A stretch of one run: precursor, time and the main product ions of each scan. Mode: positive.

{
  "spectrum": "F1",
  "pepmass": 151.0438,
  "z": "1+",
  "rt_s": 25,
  "ions": [[82.0139,67],[86.9928,58],[87.0441,999],[100.0243,174],[105.0033,74],[105.0369,263],[110.0088,79],[118.0349,42],[128.0193,380],[133.0318,963],[146.0298,48]]
}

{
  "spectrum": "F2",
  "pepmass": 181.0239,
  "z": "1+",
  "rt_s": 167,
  "ions": [[111.9684,329],[121.1013,32],[129.9788,78],[139.9635,82],[140.0683,691],[157.9742,50],[163.1117,44],[164.0823,32],[181.0236,999]]
}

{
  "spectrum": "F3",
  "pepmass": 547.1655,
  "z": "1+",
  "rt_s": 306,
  "ions": [[396.1265,55],[397.1353,143],[398.1422,231],[489.1532,39],[490.1668,75],[491.1750,521],[518.1616,44],[519.0928,45],[519.1698,970],[547.1646,999]]
}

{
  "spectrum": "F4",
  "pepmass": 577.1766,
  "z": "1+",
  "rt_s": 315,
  "ions": [[490.1642,79],[517.1534,65],[518.1689,63],[534.1571,999],[545.1530,64],[546.1585,188],[549.1809,634],[577.1771,573]]
}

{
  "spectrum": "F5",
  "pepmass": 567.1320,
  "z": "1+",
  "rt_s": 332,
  "ions": [[104.2771,44],[191.0404,147],[499.3112,302],[567.1317,999]]
}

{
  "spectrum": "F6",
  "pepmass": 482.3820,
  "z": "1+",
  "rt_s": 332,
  "ions": [[379.3185,298],[395.3134,999],[482.3816,328]]
}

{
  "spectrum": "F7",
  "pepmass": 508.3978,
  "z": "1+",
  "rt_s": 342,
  "ions": [[405.3338,294],[421.3287,999],[508.3972,331]]
}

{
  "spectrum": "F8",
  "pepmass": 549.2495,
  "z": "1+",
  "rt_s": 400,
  "ions": [[113.0254,21],[421.2395,76],[433.2016,33],[493.2574,92],[521.2550,243],[549.2485,999]]
}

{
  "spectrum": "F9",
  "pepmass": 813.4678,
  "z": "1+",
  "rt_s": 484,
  "ions": [[109.1013,71],[200.9912,61],[237.0071,60],[311.1380,115],[313.2742,163],[314.2779,198],[383.1929,73],[411.1905,77],[481.2666,72],[552.5075,117],[671.3442,120],[738.7484,76],[757.2814,68],[813.4736,999]]
}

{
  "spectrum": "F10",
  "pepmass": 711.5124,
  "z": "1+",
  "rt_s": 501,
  "ions": [[144.1011,50],[208.0620,26],[236.1489,211],[237.1508,100],[455.3575,30],[473.3658,35],[500.3960,41],[501.3927,49],[546.4418,32],[564.4536,34],[606.4648,66],[624.4712,100],[693.4914,91],[711.5027,999]]
}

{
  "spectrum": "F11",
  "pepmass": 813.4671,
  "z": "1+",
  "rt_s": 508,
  "ions": [[80.1035,46],[85.1014,53],[120.8929,43],[239.2367,66],[311.1368,94],[313.2738,183],[314.2766,149],[383.1572,154],[551.5015,54],[552.5046,103],[553.3217,76],[643.3071,75],[813.4758,999]]
}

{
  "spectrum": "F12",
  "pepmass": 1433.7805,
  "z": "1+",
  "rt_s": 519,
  "ions": [[188.0688,95],[290.0390,42],[311.1378,137],[369.1790,45],[397.1752,120],[481.3022,64],[510.2675,67],[567.3402,58],[827.4930,999],[1092.2950,63]]
}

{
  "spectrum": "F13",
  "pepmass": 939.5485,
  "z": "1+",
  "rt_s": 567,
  "ions": [[497.1822,130],[556.1954,999],[569.2020,54],[587.2141,41],[629.2242,755]]
}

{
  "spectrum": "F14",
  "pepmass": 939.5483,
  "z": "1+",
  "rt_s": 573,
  "ions": [[497.1819,141],[556.1956,999],[569.2042,65],[629.2245,749]]
}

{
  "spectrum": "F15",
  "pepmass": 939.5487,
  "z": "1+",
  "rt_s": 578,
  "ions": [[497.1830,148],[556.1955,999],[569.2028,62],[629.2242,671]]
}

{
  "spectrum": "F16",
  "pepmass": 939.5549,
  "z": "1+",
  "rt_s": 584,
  "ions": [[102.8656,53],[117.9636,62],[150.0854,46],[200.7964,55],[228.0055,61],[497.1829,148],[549.5294,57],[556.1959,999],[569.2033,68],[629.2261,672],[661.2537,77],[737.0720,59]]
}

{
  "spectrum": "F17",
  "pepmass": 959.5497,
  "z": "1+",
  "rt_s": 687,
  "ions": [[147.8706,60],[264.9744,76],[316.9325,75],[545.2155,646],[577.2430,224],[621.2327,999],[649.2263,260],[845.0377,72],[893.2120,71],[927.5236,259]]
}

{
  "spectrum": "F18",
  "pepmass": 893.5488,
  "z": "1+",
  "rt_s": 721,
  "ions": [[481.1871,68],[482.1899,135],[510.2032,43],[539.2418,999],[614.2383,95],[615.2415,267],[893.5540,75]]
}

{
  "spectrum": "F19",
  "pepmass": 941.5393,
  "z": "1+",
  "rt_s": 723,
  "ions": [[267.1348,55],[432.1283,59],[499.2099,73],[527.2057,999],[559.2317,208],[581.2390,335],[631.2180,81],[644.0600,57],[664.4614,56],[805.5899,75],[810.3013,70],[881.5187,107],[893.2589,67],[941.5364,136]]
}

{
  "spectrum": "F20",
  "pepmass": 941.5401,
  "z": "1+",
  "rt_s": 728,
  "ions": [[527.2061,999],[559.2299,179],[581.2377,257],[603.2195,47],[631.2183,92],[663.2408,81],[859.5402,57],[881.5129,120],[941.5422,116]]
}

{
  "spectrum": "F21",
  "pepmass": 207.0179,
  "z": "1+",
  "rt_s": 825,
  "ions": [[115.9642,999],[116.9720,57],[133.9748,221],[156.9910,42],[165.9912,78],[184.0017,131]]
}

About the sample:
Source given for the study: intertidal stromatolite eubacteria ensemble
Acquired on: Q Exactive
Preparation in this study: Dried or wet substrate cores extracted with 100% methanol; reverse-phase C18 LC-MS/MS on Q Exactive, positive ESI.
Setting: Middle of pool
Time: day 2
Material: stromatolite substrate core
Method: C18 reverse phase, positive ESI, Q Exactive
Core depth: top
Extract: methanol (100%)
Data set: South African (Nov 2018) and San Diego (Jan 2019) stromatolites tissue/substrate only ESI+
